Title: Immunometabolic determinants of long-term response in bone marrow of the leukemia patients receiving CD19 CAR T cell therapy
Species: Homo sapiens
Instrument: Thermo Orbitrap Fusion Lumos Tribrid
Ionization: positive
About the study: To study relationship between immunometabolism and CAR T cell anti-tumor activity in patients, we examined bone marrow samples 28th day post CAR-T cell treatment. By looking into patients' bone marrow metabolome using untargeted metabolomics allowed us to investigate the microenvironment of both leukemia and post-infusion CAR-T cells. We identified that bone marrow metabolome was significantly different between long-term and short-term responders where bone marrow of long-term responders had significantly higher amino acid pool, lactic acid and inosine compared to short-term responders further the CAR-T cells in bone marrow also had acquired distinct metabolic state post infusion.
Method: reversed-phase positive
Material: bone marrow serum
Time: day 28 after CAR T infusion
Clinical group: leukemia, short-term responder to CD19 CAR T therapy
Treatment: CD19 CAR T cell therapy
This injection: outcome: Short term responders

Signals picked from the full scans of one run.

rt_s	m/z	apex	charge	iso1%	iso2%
505	315.1342	4.4e6	-	-	-
505	384.2957	9.5e5	-	-	-
505	1015.8163	8.3e5	-	-	-
505	428.3218	9.7e5	-	-	-
505	295.1703	9.3e5	-	-	-
507	386.0617	9.4e5	-	-	-
507	1015.6984	1.0e6	-	-	-
508	1242.3509	9.1e5	-	-	-
508	1087.3111	8.2e5	-	-	-
508	1233.1998	8.0e5	-	-	-
509	808.5629	1.3e6	1	52	-
509	479.3375	1.3e6	2	51	-
509	214.2529	1.2e6	-	-	-
509	567.3900	1.1e6	2	57	-
509	589.4030	1.1e6	-	-	-
509	472.3478	7.2e5	-	-	-
510	523.3589	4.7e6	-	-	-
510	186.9563	1.8e6	-	-	-
510	501.3506	1.3e6	2	53	-
510	545.3770	1.2e6	2	65	-
510	523.8655	9.6e5	-	-	-
510	852.5881	8.9e5	-	-	-
510	1087.1218	8.8e5	-	-	-
510	611.4159	7.2e5	2	67	-
510	368.2793	2.6e6	-	-	-
510	764.5360	1.3e6	1	50	-
510	720.5102	1.2e6	1	45	-
510	457.3246	1.1e6	2	57	-
510	435.3115	7.1e5	-	-	-
511	583.7566	5.5e6	-	-	-
512	676.4838	1.1e6	-	-	-
512	632.4578	7.8e5	-	-	-
513	230.2481	1.4e6	-	-	-
513	126.1364	9.2e5	-	-	-
513	344.2794	2.7e6	-	-	-
515	256.1808	7.7e5	-	-	-
516	278.1386	7.9e5	-	-	-
517	662.4503	7.3e5	-	-	-
518	618.4236	1.4e6	2	75	-
518	640.4372	1.3e6	2	55	-
519	250.1778	2.8e6	1	17	-
519	596.4110	1.5e6	2	64	-
519	574.3974	1.4e6	2	71	-
519	193.1587	7.6e5	-	-	-
520	512.3345	2.4e6	1	25	-
520	508.3584	1.7e6	2	53	-
520	530.3712	1.5e6	2	67	-
520	211.1692	8.4e5	-	-	-
520	552.3847	1.7e6	2	59	-
520	279.0933	1.5e6	-	-	-
520	586.3586	1.3e6	-	-	-
520	486.3452	1.2e6	2	55	-
521	111.0202	5.7e6	-	-	-
521	357.2788	2.6e6	-	-	-
521	178.2884	1.1e6	-	-	-
521	269.2112	9.1e5	-	-	-
521	387.2530	4.9e6	-	-	-
521	574.4163	8.3e5	-	-	-
521	518.3218	7.8e5	-	-	-
522	486.3638	1.7e6	1	27	-
522	442.3192	8.1e5	2	55	-
522	464.3322	1.0e6	2	54	-
523	398.3112	1.5e6	-	-	-
523	778.5513	7.5e5	-	-	-
524	370.2950	3.3e6	-	-	-
524	589.3020	2.3e6	-	-	-
524	442.3374	2.0e6	-	-	-
524	530.3901	1.4e6	1	28	-
524	180.1020	8.8e5	-	-	-
524	822.5777	8.8e5	-	-	-
524	223.0638	2.6e6	-	-	-
524	302.3056	1.4e6	-	-	-
524	618.4428	7.0e5	-	-	-
525	373.2736	4.3e6	-	-	-
525	255.1591	2.6e6	-	-	-
525	426.3214	1.8e6	-	-	-
526	713.4844	7.3e5	2	140	-
526	308.1358	5.4e6	2	31	-
526	257.1931	5.2e6	1	14	-
526	139.9879	4.8e6	-	-	-
526	113.9636	1.9e6	-	-	-
526	350.6687	1.8e6	-	-	-
526	603.9207	1.4e6	-	-	-
526	691.4706	1.4e6	2	85	-
526	583.2544	1.3e6	-	-	-
526	239.1827	1.1e6	-	-	-
526	124.0869	1.1e6	-	-	-
526	125.9862	1.1e6	-	-	-
526	167.0128	9.8e5	-	-	-
526	346.2224	9.8e5	-	-	-
526	225.1487	9.6e5	-	-	-
526	137.9874	9.4e5	-	-	-
526	735.9996	9.2e5	-	-	-
526	734.5265	9.2e5	-	-	-
527	544.3377	9.6e5	-	-	-
527	102.0338	9.1e5	-	-	-
528	647.4452	1.6e6	2	69	-
528	178.2901	1.4e6	-	-	-
528	669.4580	1.3e6	2	115	-
528	625.4319	1.4e6	2	74	-
